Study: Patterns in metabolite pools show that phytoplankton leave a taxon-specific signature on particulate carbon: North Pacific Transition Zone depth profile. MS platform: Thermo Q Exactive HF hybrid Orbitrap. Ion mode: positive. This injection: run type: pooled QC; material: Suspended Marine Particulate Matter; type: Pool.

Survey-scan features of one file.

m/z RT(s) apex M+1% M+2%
596.215 505 3.2e5 25 -
385.127 505 2.7e5 11 -
550.709 505 2.7e5 35 -
363.145 505 2.7e5 - -
174.039 506 8.8e5 - -
162.113 507 1.3e7 8 -
213.109 507 4.7e5 9 -
285.145 508 1.2e6 14 -
241.030 508 6.9e5 - -
243.027 508 2.4e5 - -
145.050 509 2.4e5 - -
168.069 511 1.8e6 6 5
213.094 512 2.6e5 - -
121.032 513 4.7e7 5 5
146.118 513 4.2e5 - -
116.119 513 2.5e5 - -
139.050 514 5.0e5 - -
88.076 514 4.5e5 - -
126.137 514 3.8e5 - -
122.032 515 3.6e5 - -
72.081 517 7.4e5 6 -
236.149 517 4.8e6 11 -
165.058 518 2.4e6 8 4
180.102 519 6.0e6 10 -
161.100 519 5.4e5 - -
147.047 519 4.2e5 - -
173.092 519 3.6e5 - -
80.132 519 2.8e5 - -
126.137 520 1.0e6 7 -
338.342 521 3.7e5 29 -
282.279 521 3.0e5 - -
160.097 522 7.4e6 - -
76.076 522 5.0e5 - -
189.123 522 3.4e5 13 -
171.076 522 3.4e5 10 -
143.082 523 1.8e7 7 -
166.086 523 2.8e6 9 -
175.108 525 1.1e6 7 -
106.087 525 5.9e5 - -
130.086 526 3.8e5 - -
158.081 526 3.4e5 - -
92.037 527 2.5e5 - -
198.124 535 2.7e6 10 -
154.134 535 5.3e5 - -
116.985 535 5.1e5 - -
114.987 535 5.0e5 - -
125.107 535 2.7e5 - -
506.794 535 2.4e5 - -
310.890 536 3.9e5 - -
605.744 537 4.0e5 - -
603.746 537 3.3e5 - -
607.742 537 3.0e5 - -
117.074 539 3.3e5 - -
312.888 540 3.7e5 - -
110.084 542 2.7e5 - -
64.016 542 2.5e5 - -
155.081 543 5.6e7 8 -
109.076 543 5.7e5 8 -
156.079 544 3.9e5 - -
178.107 544 3.2e5 - -
116.071 545 1.8e7 5 -
141.031 545 2.2e6 3 -
222.112 545 2.5e5 - -
144.102 546 3.6e5 - -
122.108 546 1.5e6 - -
70.066 546 1.4e6 6 -
77.110 547 4.4e5 - -
121.102 547 3.8e5 - -
123.115 549 6.3e6 6 1
327.158 549 5.7e5 15 -
366.051 549 2.7e5 - -
158.118 550 4.9e5 - -
125.082 550 3.4e5 - -
231.134 555 3.3e5 - -
143.082 556 2.8e6 7 -
334.202 556 2.4e5 - -
194.118 556 6.0e5 - -
146.081 556 3.1e5 - -
118.065 556 2.5e5 - -
233.915 557 2.3e6 - -
138.055 557 3.1e5 - -
88.076 559 4.0e5 - -
144.982 560 1.2e7 4 45
62.061 560 1.0e7 3 -
235.913 560 2.0e6 6 22
312.041 560 5.3e5 - -
139.018 561 5.1e5 5 -
88.076 563 4.0e5 - -
353.936 564 1.6e6 4 47
127.050 564 3.4e5 - -
445.165 565 6.3e5 19 10
273.148 565 1.4e6 11 -
213.123 565 4.5e5 - -
152.071 566 2.0e6 - -
139.050 566 1.0e6 6 -
194.085 566 5.4e5 - -
111.056 566 3.8e5 - -
182.094 566 3.0e5 - -
234.077 567 2.4e6 9 5
423.183 567 1.1e6 15 -
296.046 567 4.9e5 - -
139.018 567 4.6e5 - -
190.144 567 4.4e5 11 -
257.153 567 4.1e5 9 -
198.089 568 5.7e5 8 -
327.159 569 6.6e5 15 -
116.071 570 1.1e7 5 -
70.066 570 9.0e5 5 -
122.109 570 8.3e5 - -
123.115 571 3.6e6 6 -
129.102 571 4.1e5 - -
334.202 571 2.5e5 - -
215.094 574 2.8e5 - -
161.063 575 4.0e5 - -
303.155 575 2.9e5 - -
148.043 578 2.5e5 - -
178.123 580 4.6e5 - -
99.056 580 4.2e5 - -
166.086 581 2.3e6 10 -
246.097 582 3.2e5 11 -
103.132 585 2.4e5 - -
132.102 589 9.8e7 6 -
160.097 590 7.6e5 7 -
133.099 590 3.5e5 - -
190.107 590 3.3e5 - -
182.081 591 1.2e6 10 -
136.076 591 3.6e5 - -
146.118 592 1.1e7 8 -
193.089 597 1.2e6 9 -
182.059 597 4.9e5 - -
98.985 597 4.2e5 - -
131.070 597 3.5e5 - -
155.010 598 7.1e5 - -
135.453 601 2.4e5 - -
63.027 604 9.5e5 4 7
162.112 604 1.1e7 8 1
136.047 604 2.1e6 - -
134.643 604 2.5e5 - -
135.047 605 2.9e8 6 5
179.074 605 2.3e6 9 6
160.133 605 7.8e5 10 -
146.118 607 2.7e7 7 -
209.092 607 1.6e6 10 -
303.155 607 3.3e5 17 -
129.066 609 3.0e7 6 -
100.040 609 4.1e5 - -
99.056 609 2.9e5 - -
144.102 609 2.5e5 - -
101.071 610 6.0e5 - -
88.113 611 8.1e6 6 -
90.092 612 6.0e5 - -
84.064 612 3.9e5 - -
236.149 615 1.2e7 11 1
165.133 615 4.7e5 - -
246.097 618 2.9e6 11 1
148.106 618 1.8e6 - -
212.095 619 7.0e7 7 1
104.071 619 6.8e5 - -
89.116 620 3.2e5 - -
195.077 622 3.9e6 10 -
165.058 622 2.5e5 - -
151.042 623 3.0e5 13 -
159.076 626 5.2e5 9 -
149.063 627 5.2e5 11 -
272.134 628 4.0e5 - -
163.079 628 2.5e5 - -
259.129 629 2.3e6 13 -
134.081 631 5.5e6 6 -
145.061 631 4.2e6 6 -
90.092 631 5.1e5 - -
289.139 635 8.7e5 13 -
329.134 635 6.2e5 17 -
90.055 636 1.3e6 5 -
189.076 636 2.4e5 - -
176.128 637 1.1e7 9 1
90.092 640 4.2e5 - -
74.097 643 4.4e6 5 -
336.053 643 1.3e6 - -
285.047 643 8.1e5 - -
192.123 643 5.2e5 12 -
549.065 643 3.6e5 - -
554.556 643 2.6e5 - -
195.069 645 3.1e5 9 -
175.108 646 6.4e5 8 -
364.552 646 2.7e5 - -
252.144 647 7.7e6 12 1
310.550 647 2.3e5 - -
715.064 648 1.7e7 - -
709.073 648 8.9e6 - -
714.065 648 3.2e6 - -
712.068 648 3.0e6 - -
553.059 648 2.9e6 - -
338.050 648 2.9e6 - -
552.060 648 2.9e6 - -
555.056 648 1.5e6 - -
116.119 648 1.3e6 5 -
874.074 648 1.2e6 78 60
550.063 648 1.1e6 - -
873.075 648 1.1e6 - -
872.077 648 1.1e6 - -
